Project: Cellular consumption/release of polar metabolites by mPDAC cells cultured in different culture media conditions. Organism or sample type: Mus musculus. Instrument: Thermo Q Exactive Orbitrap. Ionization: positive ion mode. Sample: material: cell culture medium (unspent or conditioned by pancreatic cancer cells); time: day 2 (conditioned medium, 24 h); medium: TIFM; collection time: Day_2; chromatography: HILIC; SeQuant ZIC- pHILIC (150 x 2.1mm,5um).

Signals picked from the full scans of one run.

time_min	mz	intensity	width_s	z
2.89	310.132	1.6e5	13	-
2.89	270.316	4.4e4	47	-
2.91	308.131	5.2e5	17	-
2.91	311.130	3.1e5	16	-
2.91	294.207	9.8e4	33	-
2.91	413.108	8.7e4	16	-
2.91	187.061	4.5e4	8	-
2.91	156.102	4.2e4	27	-
2.93	220.150	4.6e4	16	-
2.95	146.111	6.7e4	39	-
2.95	149.060	4.7e4	31	-
2.95	152.071	4.0e4	27	-
2.95	141.066	3.8e4	13	-
2.97	208.155	2.5e5	16	-
2.97	104.067	5.6e4	40	-
2.97	307.128	4.2e4	12	-
3.01	143.155	8.9e4	46	-
3.01	115.123	3.9e4	40	-
3.05	176.038	1.0e5	19	-
3.05	281.150	6.0e4	15	-
3.05	104.075	5.8e4	25	-
3.09	316.285	3.9e4	10	-
3.11	472.442	5.2e4	25	-
3.13	686.575	8.7e4	8	1
3.13	179.127	3.7e4	19	-
3.15	522.874	4.6e4	42	-
3.17	638.021	4.4e4	12	-
3.17	663.455	3.8e4	18	-
3.19	424.003	5.9e4	12	-
3.19	208.134	4.1e4	27	-
3.19	75.100	3.8e4	34	-
3.23	630.619	6.7e4	28	-
3.23	108.069	5.6e4	54	-
3.23	512.505	4.6e4	35	-
3.25	228.233	4.7e4	42	-
3.25	272.151	4.5e4	34	-
3.27	242.159	6.0e4	53	-
3.27	188.958	3.9e4	35	-
3.29	700.628	2.5e5	34	-
3.29	168.069	6.4e4	16	-
